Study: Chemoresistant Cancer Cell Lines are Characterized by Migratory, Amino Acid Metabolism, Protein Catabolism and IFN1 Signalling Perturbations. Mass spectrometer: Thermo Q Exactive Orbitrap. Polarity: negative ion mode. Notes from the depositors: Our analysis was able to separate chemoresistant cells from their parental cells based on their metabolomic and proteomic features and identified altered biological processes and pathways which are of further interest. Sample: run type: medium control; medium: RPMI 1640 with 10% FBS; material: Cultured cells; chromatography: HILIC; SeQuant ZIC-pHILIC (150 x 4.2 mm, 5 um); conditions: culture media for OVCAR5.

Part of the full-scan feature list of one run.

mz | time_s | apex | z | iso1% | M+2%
483.6278 | 1624 | 5.9e5 | - | - | -
396.6933 | 1624 | 5.4e5 | - | - | -
136.0514 | 1624 | 3.6e5 | - | - | -
485.6261 | 1624 | 3.2e5 | - | - | -
275.9348 | 1624 | 2.7e5 | - | - | -
314.8795 | 1624 | 2.4e5 | - | - | -
572.5600 | 1624 | 2.3e5 | - | - | -
197.9577 | 1624 | 2.2e5 | - | - | -
570.5617 | 1624 | 2.0e5 | - | - | -
372.9137 | 1624 | 2.0e5 | - | - | -
191.0194 | 1625 | 1.6e6 | - | - | -
250.9473 | 1625 | 1.6e6 | - | - | -
328.9243 | 1625 | 1.3e6 | 1 | 18 | -
408.8905 | 1625 | 8.4e5 | 1 | 19 | -
254.9124 | 1625 | 8.2e5 | - | - | -
278.9195 | 1625 | 5.8e5 | - | - | -
356.8973 | 1625 | 5.6e5 | - | - | -
138.9873 | 1625 | 4.3e5 | - | - | -
155.9967 | 1625 | 4.1e5 | - | - | -
200.9429 | 1625 | 3.6e5 | - | - | -
338.8865 | 1625 | 3.1e5 | - | - | -
96.9844 | 1625 | 3.0e5 | - | - | -
260.9087 | 1625 | 2.6e5 | - | - | -
288.0573 | 1625 | 2.4e5 | - | - | -
138.9702 | 1625 | 2.2e5 | - | - | -
241.1806 | 1625 | 2.1e5 | - | - | -
175.9460 | 1625 | 2.1e5 | - | - | -
140.9859 | 1625 | 2.0e5 | - | - | -
563.5951 | 1625 | 1.9e5 | - | - | -
130.9309 | 1626 | 1.5e6 | - | - | -
132.9291 | 1626 | 6.7e5 | - | - | -
104.9998 | 1626 | 4.3e5 | - | - | -
410.8796 | 1626 | 4.2e5 | - | - | -
358.8857 | 1626 | 3.9e5 | - | - | -
280.9089 | 1626 | 2.8e5 | - | - | -
148.9177 | 1626 | 2.6e5 | - | - | -
172.9699 | 1627 | 1.7e6 | - | - | -
176.9356 | 1627 | 9.2e5 | - | - | -
109.0405 | 1627 | 4.7e5 | - | - | -
154.9595 | 1627 | 4.5e5 | - | - | -
330.9138 | 1627 | 4.1e5 | - | - | -
292.9232 | 1627 | 3.7e5 | - | - | -
312.9035 | 1627 | 3.1e5 | - | - | -
406.0331 | 1627 | 2.3e5 | - | - | -
122.0358 | 1627 | 2.1e5 | - | - | -
106.0409 | 1628 | 5.5e5 | - | - | -
234.9257 | 1628 | 3.6e5 | - | - | -
94.9927 | 1629 | 2.3e6 | - | - | -
308.0570 | 1629 | 2.0e6 | 1 | 10 | -
252.9360 | 1629 | 2.5e5 | - | - | -
96.9771 | 1630 | 3.9e5 | - | - | -
91.0399 | 1630 | 1.9e5 | - | - | -
314.2697 | 1631 | 2.6e5 | - | - | -
95.9800 | 1632 | 4.6e5 | - | - | -
114.9215 | 1632 | 2.4e5 | - | - | -
114.9444 | 1632 | 2.1e5 | - | - | -
94.9928 | 1633 | 2.2e6 | - | - | -
120.9721 | 1633 | 6.6e5 | - | - | -
230.1544 | 1633 | 3.1e5 | - | - | -
115.9331 | 1633 | 3.0e5 | - | - | -
270.2155 | 1633 | 2.1e5 | - | - | -
138.9825 | 1633 | 1.9e5 | - | - | -
182.0092 | 1634 | 1.2e6 | - | - | -
107.9338 | 1634 | 6.4e5 | - | - | -
210.0799 | 1634 | 2.0e5 | - | - | -
317.2498 | 1634 | 2.0e5 | - | - | -
156.9485 | 1635 | 1.0e6 | - | - | -
138.0194 | 1635 | 4.4e5 | - | - | -
243.1959 | 1635 | 4.2e5 | - | - | -
207.0118 | 1635 | 2.4e5 | - | - | -
115.0398 | 1636 | 2.4e5 | - | - | -
315.2534 | 1636 | 2.3e5 | - | - | -
296.7974 | 1637 | 2.4e6 | - | - | -
298.7957 | 1637 | 4.7e5 | - | - | -
306.0764 | 1637 | 3.3e5 | - | - | -
269.2118 | 1638 | 9.2e5 | - | - | -
137.0241 | 1638 | 5.6e5 | - | - | -
647.2815 | 1638 | 2.1e5 | - | - | -
323.1373 | 1639 | 4.0e5 | - | - | -
117.9376 | 1639 | 3.8e5 | - | - | -
298.1892 | 1639 | 2.4e5 | - | - | -
775.4725 | 1640 | 2.4e6 | 1 | 40 | 14
288.1558 | 1640 | 1.2e6 | - | - | -
230.1756 | 1640 | 3.3e5 | - | - | -
495.3222 | 1640 | 3.2e5 | - | - | -
89.0242 | 1641 | 1.1e6 | - | - | -
148.9521 | 1641 | 2.4e5 | - | - | -
87.0086 | 1641 | 1.9e5 | - | - | -
221.1544 | 1641 | 1.5e6 | 1 | 20 | -
492.8699 | 1641 | 5.0e5 | - | - | -
233.1541 | 1641 | 3.1e5 | - | - | -
154.0871 | 1641 | 2.6e5 | - | - | -
391.2958 | 1641 | 2.5e5 | - | - | -
253.1440 | 1641 | 2.3e5 | - | - | -
287.1783 | 1641 | 2.0e5 | - | - | -
286.2382 | 1642 | 1.3e6 | - | - | -
220.1464 | 1642 | 6.2e5 | - | - | -
236.1266 | 1642 | 2.7e5 | - | - | -
237.1240 | 1643 | 1.4e6 | 1 | 16 | -
292.1914 | 1643 | 1.1e6 | 1 | 25 | -
647.3960 | 1643 | 4.7e5 | - | - | -
276.1963 | 1643 | 4.5e5 | - | - | -
239.2010 | 1643 | 3.6e5 | - | - | -
680.5042 | 1643 | 3.1e5 | - | - | -
191.1105 | 1643 | 3.1e5 | - | - | -
799.4747 | 1643 | 2.3e5 | - | - | -
494.8672 | 1643 | 2.2e5 | - | - | -
573.3050 | 1643 | 2.2e5 | - | - | -
678.5580 | 1643 | 2.1e5 | - | - | -
201.1761 | 1643 | 2.1e5 | - | - | -
497.3338 | 1643 | 2.1e5 | - | - | -
442.2547 | 1643 | 1.9e5 | - | - | -
381.2026 | 1644 | 2.3e6 | 1 | 27 | -
235.1699 | 1644 | 2.0e6 | 1 | 20 | -
490.8738 | 1644 | 6.4e5 | - | - | -
255.1964 | 1644 | 3.7e5 | - | - | -
179.0710 | 1644 | 3.6e5 | - | - | -
271.1659 | 1644 | 3.6e5 | - | - | -
225.2021 | 1644 | 3.5e5 | - | - | -
371.2179 | 1644 | 3.1e5 | - | - | -
454.3362 | 1644 | 3.1e5 | - | - | -
285.2430 | 1644 | 2.7e5 | - | - | -
272.2308 | 1644 | 2.6e5 | - | - | -
257.2117 | 1644 | 2.5e5 | - | - | -
126.9044 | 1644 | 1.9e5 | - | - | -
213.1857 | 1645 | 2.3e6 | 1 | 16 | -
189.1313 | 1645 | 1.3e6 | - | - | -
250.1444 | 1645 | 7.0e5 | - | - | -
267.2324 | 1645 | 6.1e5 | - | - | -
145.1231 | 1645 | 4.5e5 | - | - | -
239.0669 | 1645 | 4.1e5 | - | - | -
287.2416 | 1645 | 3.3e5 | - | - | -
311.2586 | 1645 | 3.0e5 | - | - | -
325.1837 | 1645 | 2.9e5 | - | - | -
289.2184 | 1645 | 2.2e5 | - | - | -
763.5073 | 1645 | 2.1e5 | - | - | -
385.7300 | 1646 | 1.5e6 | - | - | -
512.3441 | 1646 | 1.5e6 | - | - | -
271.2277 | 1646 | 7.0e5 | - | - | -
229.2073 | 1646 | 7.0e5 | - | - | -
212.0747 | 1646 | 4.7e5 | - | - | -
387.7285 | 1646 | 4.1e5 | - | - | -
133.0656 | 1646 | 3.9e5 | - | - | -
337.2048 | 1646 | 3.4e5 | - | - | -
476.6606 | 1646 | 3.1e5 | - | - | -
563.5947 | 1646 | 3.1e5 | - | - | -
295.8017 | 1646 | 3.0e5 | - | - | -
529.3040 | 1646 | 2.6e5 | - | - | -
301.2376 | 1646 | 2.4e5 | - | - | -
271.0954 | 1646 | 2.2e5 | - | - | -
353.1996 | 1647 | 2.0e6 | - | - | -
383.7317 | 1647 | 2.0e6 | - | - | -
235.1210 | 1647 | 1.3e6 | - | - | -
286.1768 | 1647 | 1.1e6 | - | - | -
381.7336 | 1647 | 1.0e6 | - | - | -
151.0398 | 1647 | 9.2e5 | - | - | -
287.1610 | 1647 | 8.1e5 | - | - | -
472.6644 | 1647 | 7.9e5 | - | - | -
738.5111 | 1647 | 7.6e5 | - | - | -
516.3328 | 1647 | 7.5e5 | - | - | -
718.4854 | 1647 | 7.4e5 | - | - | -
474.6627 | 1647 | 6.4e5 | - | - | -
279.2323 | 1647 | 6.2e5 | - | - | -
329.2875 | 1647 | 4.8e5 | - | - | -
223.8599 | 1647 | 3.8e5 | - | - | -
470.6662 | 1647 | 3.5e5 | - | - | -
488.8761 | 1647 | 3.5e5 | - | - | -
238.1080 | 1647 | 3.3e5 | - | - | -
662.4155 | 1647 | 3.2e5 | - | - | -
282.2515 | 1647 | 3.1e5 | - | - | -
966.6654 | 1647 | 3.0e5 | - | - | -
565.5928 | 1647 | 2.2e5 | - | - | -
889.5859 | 1647 | 2.2e5 | - | - | -
561.5968 | 1647 | 2.1e5 | - | - | -
298.2462 | 1647 | 2.0e5 | - | - | -
269.2482 | 1648 | 2.0e6 | - | - | -
261.1371 | 1648 | 2.0e6 | - | - | -
284.2673 | 1648 | 1.6e6 | - | - | -
221.8617 | 1648 | 1.3e6 | - | - | -
160.0765 | 1648 | 6.0e5 | - | - | -
283.2282 | 1648 | 4.9e5 | - | - | -
297.1524 | 1648 | 3.3e5 | - | - | -
220.1344 | 1648 | 3.1e5 | - | - | -
251.1647 | 1648 | 2.6e5 | - | - | -
213.1604 | 1648 | 2.5e5 | - | - | -
273.2067 | 1648 | 2.3e5 | - | - | -
491.3108 | 1648 | 2.1e5 | - | - | -
220.1701 | 1648 | 2.1e5 | - | - | -
397.2255 | 1649 | 1.3e6 | 1 | 23 | -
761.5131 | 1649 | 5.8e5 | - | - | -
185.1053 | 1649 | 4.4e5 | - | - | -
144.0483 | 1649 | 4.4e5 | - | - | -
714.4744 | 1649 | 3.3e5 | - | - | -
760.4811 | 1649 | 2.4e5 | - | - | -
171.1024 | 1649 | 2.4e5 | - | - | -
118.0088 | 1649 | 2.1e5 | - | - | -
258.2067 | 1649 | 1.9e5 | - | - | -
219.8635 | 1650 | 1.4e6 | - | - | -
281.2482 | 1650 | 1.2e6 | - | - | -
91.0219 | 1650 | 4.6e5 | - | - | -
849.5593 | 1650 | 3.2e5 | 1 | 66 | -
136.9427 | 1650 | 2.8e5 | - | - | -
171.8311 | 1650 | 1.9e5 | - | - | -
354.2030 | 1651 | 4.9e5 | - | - | -
270.2517 | 1651 | 4.5e5 | - | - | -
205.1594 | 1651 | 2.5e5 | - | - | -
381.2280 | 1651 | 2.0e5 | - | - | -
297.2430 | 1651 | 9.3e5 | - | - | -
253.2168 | 1651 | 6.6e5 | - | - | -
263.1341 | 1651 | 6.3e5 | - | - | -
805.5343 | 1651 | 5.8e5 | 1 | 50 | -
888.5824 | 1651 | 5.0e5 | - | - | -
513.2488 | 1651 | 3.1e5 | - | - | -
425.2564 | 1651 | 2.1e5 | - | - | -
717.4831 | 1652 | 1.6e6 | - | - | -
965.6620 | 1652 | 5.9e5 | - | - | -
299.2586 | 1652 | 5.4e5 | - | - | -
485.2777 | 1652 | 4.8e5 | - | - | -
618.3893 | 1652 | 4.0e5 | - | - | -
374.7313 | 1652 | 3.6e5 | - | - | -
762.5105 | 1652 | 3.2e5 | - | - | -
719.4867 | 1652 | 2.4e5 | - | - | -
242.2204 | 1653 | 9.8e5 | - | - | -
257.2388 | 1653 | 8.2e5 | - | - | -
392.6972 | 1653 | 7.4e5 | - | - | -
441.2518 | 1653 | 7.2e5 | - | - | -
394.6953 | 1653 | 6.6e5 | - | - | -
135.9448 | 1653 | 5.1e5 | - | - | -
513.8299 | 1653 | 4.6e5 | - | - | -
169.0979 | 1653 | 2.9e5 | - | - | -
483.6277 | 1653 | 2.8e5 | - | - | -
396.6933 | 1653 | 2.8e5 | - | - | -
481.6292 | 1653 | 2.7e5 | - | - | -
285.2700 | 1653 | 2.1e5 | - | - | -
713.4724 | 1654 | 7.2e5 | - | - | -
310.7943 | 1654 | 6.4e5 | - | - | -
308.7960 | 1654 | 5.3e5 | - | - | -
295.2636 | 1654 | 4.1e5 | - | - | -
287.7972 | 1654 | 4.0e5 | - | - | -
167.8364 | 1654 | 3.4e5 | - | - | -
376.7296 | 1654 | 2.3e5 | - | - | -
207.1497 | 1654 | 2.1e5 | - | - | -
312.7923 | 1655 | 4.0e5 | - | - | -
298.1889 | 1655 | 1.9e5 | - | - | -
305.7628 | 1656 | 1.3e6 | - | - | -
399.7262 | 1656 | 3.9e5 | - | - | -
198.8646 | 1656 | 3.8e5 | - | - | -
372.7326 | 1656 | 2.3e5 | - | - | -
137.9403 | 1656 | 2.1e5 | - | - | -
401.7241 | 1656 | 1.9e5 | - | - | -
715.4709 | 1657 | 3.0e5 | - | - | -
171.8311 | 1657 | 2.3e5 | - | - | -
227.2383 | 1657 | 2.0e5 | - | - | -
285.7991 | 1658 | 8.3e5 | - | - | -
283.8008 | 1658 | 6.6e5 | - | - | -
262.1405 | 1658 | 2.4e5 | - | - | -
591.3420 | 1658 | 2.3e5 | - | - | -
115.0762 | 1658 | 2.2e5 | - | - | -
903.6621 | 1659 | 2.2e5 | 1 | 53 | -
397.7282 | 1659 | 2.0e5 | - | - | -
232.0434 | 1660 | 5.2e5 | - | - | -
451.2636 | 1661 | 2.4e5 | - | - | -
535.3098 | 1661 | 2.2e5 | - | - | -
169.8337 | 1663 | 4.1e5 | - | - | -
473.3099 | 1663 | 2.4e5 | 1 | 41 | -
587.2008 | 1668 | 8.9e5 | 1 | 30 | 44
585.2029 | 1668 | 7.8e5 | 1 | 38 | -
317.7618 | 1672 | 2.1e5 | - | - | -
138.8598 | 1672 | 1.1e6 | - | - | -
96.9353 | 1673 | 1.9e6 | - | - | -
563.5601 | 1674 | 2.0e5 | - | - | -
390.7262 | 1675 | 3.4e5 | - | - | -
492.5937 | 1676 | 4.3e5 | - | - | -
494.5916 | 1676 | 3.7e5 | - | - | -
388.7279 | 1676 | 2.2e5 | - | - | -
319.7598 | 1677 | 3.1e5 | - | - | -
100.9853 | 1678 | 4.0e5 | - | - | -
98.9335 | 1679 | 1.6e6 | - | - | -
392.7244 | 1679 | 2.3e5 | - | - | -
238.7560 | 1680 | 1.7e6 | - | - | -
561.5619 | 1680 | 2.3e5 | - | - | -
403.6607 | 1681 | 1.8e6 | 1 | 5 | -
490.5954 | 1681 | 3.5e5 | - | - | -
478.6237 | 1681 | 2.2e5 | - | - | -
338.6520 | 1682 | 3.0e5 | - | - | -
298.1894 | 1682 | 2.1e5 | - | - | -
432.5554 | 1683 | 8.8e5 | - | - | -
524.4604 | 1684 | 3.7e5 | - | - | -
176.9016 | 1684 | 2.4e5 | - | - | -
401.6629 | 1685 | 2.0e6 | - | - | -
328.6642 | 1685 | 1.9e6 | - | - | -
526.4583 | 1685 | 1.6e6 | - | - | -
336.6545 | 1685 | 1.3e6 | - | - | -
430.5577 | 1685 | 1.0e6 | - | - | -
474.6275 | 1685 | 9.3e5 | - | - | -
472.6295 | 1685 | 8.8e5 | - | - | -
399.6651 | 1685 | 7.8e5 | - | - | -
536.4464 | 1685 | 6.4e5 | - | - | -
628.3519 | 1685 | 3.5e5 | - | - | -
630.3498 | 1685 | 3.4e5 | - | - | -
321.7578 | 1685 | 2.5e5 | - | - | -
322.7587 | 1685 | 2.4e5 | - | - | -
632.3478 | 1686 | 2.5e5 | - | - | -
292.0105 | 1686 | 2.3e5 | - | - | -
532.4511 | 1687 | 2.4e6 | - | - | -
534.4488 | 1688 | 1.2e6 | - | - | -
405.6587 | 1688 | 1.1e6 | - | - | -
428.5599 | 1688 | 6.6e5 | - | - | -
626.3547 | 1688 | 3.0e5 | - | - | -
426.5620 | 1689 | 2.2e5 | - | - | -
434.5530 | 1690 | 4.8e5 | - | - | -
470.6315 | 1690 | 3.9e5 | - | - | -
476.6257 | 1692 | 5.3e5 | - | - | -
245.9863 | 1692 | 2.4e5 | - | - | -
139.9174 | 1693 | 3.4e5 | - | - | -
386.6976 | 1697 | 2.2e5 | - | - | -
407.6563 | 1698 | 3.0e5 | - | - | -
408.6309 | 1698 | 2.5e5 | - | - | -
315.7313 | 1698 | 2.2e5 | - | - | -
204.8479 | 1703 | 3.4e5 | - | - | -
139.0068 | 1703 | 2.6e5 | - | - | -
93.0343 | 1703 | 2.3e5 | - | - | -
202.8501 | 1705 | 3.3e5 | - | - | -
369.9443 | 1707 | 2.5e5 | - | - | -
205.8004 | 1708 | 3.6e5 | - | - | -
203.8027 | 1708 | 3.0e5 | - | - | -
190.0044 | 1709 | 2.0e5 | - | - | -
104.9517 | 1710 | 2.1e5 | - | - | -
294.7367 | 1711 | 2.4e5 | - | - | -
205.7950 | 1714 | 2.8e5 | - | - | -
171.8712 | 1715 | 2.5e5 | - | - | -
187.8390 | 1716 | 4.0e5 | - | - | -
95.9514 | 1716 | 2.9e5 | - | - | -
376.6950 | 1720 | 2.5e5 | - | - | -
549.2708 | 1720 | 2.0e5 | - | - | -
203.7977 | 1721 | 2.0e5 | - | - | -
189.8370 | 1725 | 4.4e5 | - | - | -
123.9287 | 1725 | 3.7e5 | - | - | -
205.8162 | 1726 | 5.3e5 | - | - | -
260.7960 | 1727 | 9.4e5 | - | - | -
205.8579 | 1727 | 2.5e5 | - | - | -
290.0126 | 1729 | 4.7e5 | - | - | -
403.6265 | 1729 | 3.7e5 | - | - | -
121.9306 | 1730 | 6.5e5 | - | - | -
402.6496 | 1730 | 5.6e5 | - | - | -
113.9174 | 1730 | 3.8e5 | - | - | -
283.7662 | 1730 | 3.3e5 | - | - | -
374.6968 | 1731 | 2.7e5 | - | - | -
320.7613 | 1731 | 2.4e5 | - | - | -
301.7323 | 1732 | 2.5e6 | - | - | -
189.8643 | 1732 | 2.1e6 | - | - | -
307.7257 | 1732 | 1.4e6 | - | - | -
276.7986 | 1732 | 1.2e6 | - | - | -
274.8005 | 1732 | 9.6e5 | - | - | -
400.6519 | 1732 | 6.7e5 | - | - | -
205.8519 | 1732 | 6.6e5 | - | - | -
285.7641 | 1732 | 5.8e5 | - | - | -
203.8537 | 1732 | 5.5e5 | - | - | -
230.8528 | 1733 | 5.4e5 | - | - | -
320.7199 | 1733 | 4.6e5 | - | - | -
371.9430 | 1733 | 2.5e5 | - | - | -
256.7999 | 1735 | 1.5e6 | - | - | -
205.8116 | 1735 | 6.4e5 | - | - | -
205.8056 | 1735 | 3.2e5 | - | - | -
115.9151 | 1735 | 2.2e5 | - | - | -
121.9495 | 1735 | 2.1e5 | - | - | -
212.8614 | 1735 | 9.0e5 | 1 | 16 | 30
258.7980 | 1737 | 2.1e6 | - | - | -
233.8266 | 1737 | 3.7e5 | - | - | -
205.8579 | 1737 | 2.7e5 | - | - | -
336.7323 | 1738 | 4.4e5 | - | - | -
404.6480 | 1738 | 3.2e5 | - | - | -
203.8140 | 1739 | 5.5e5 | - | - | -
232.8511 | 1739 | 4.5e5 | - | - | -
119.9513 | 1739 | 4.4e5 | - | - | -
250.8168 | 1740 | 7.7e5 | - | - | -
138.9127 | 1741 | 6.0e5 | - | - | -
140.9103 | 1741 | 4.2e5 | - | - | -
248.8191 | 1742 | 7.4e5 | - | - | -
309.7233 | 1742 | 3.1e5 | - | - | -
223.7752 | 1742 | 2.2e5 | - | - | -
204.8377 | 1743 | 8.9e5 | - | - | -
206.8363 | 1744 | 9.4e5 | - | - | -
340.7285 | 1744 | 4.8e5 | - | - | -
205.8641 | 1744 | 4.7e5 | - | - | -
141.8944 | 1744 | 3.7e5 | - | - | -
203.8660 | 1744 | 3.5e5 | - | - | -
182.9319 | 1744 | 2.2e5 | - | - | -
544.5037 | 1744 | 2.1e5 | - | - | -
207.8622 | 1744 | 2.1e5 | - | - | -
214.7864 | 1744 | 1.9e5 | - | - | -
141.9204 | 1745 | 1.9e6 | - | - | -
169.8731 | 1745 | 3.0e5 | - | - | -
322.7180 | 1745 | 2.9e5 | - | - | -
203.8081 | 1746 | 2.8e5 | - | - | -
98.9370 | 1746 | 2.2e5 | - | - | -
180.8640 | 1747 | 1.3e6 | - | - | -
210.8631 | 1747 | 9.3e5 | - | - | -
338.7300 | 1747 | 6.7e5 | - | - | -
405.6236 | 1747 | 2.4e5 | - | - | -
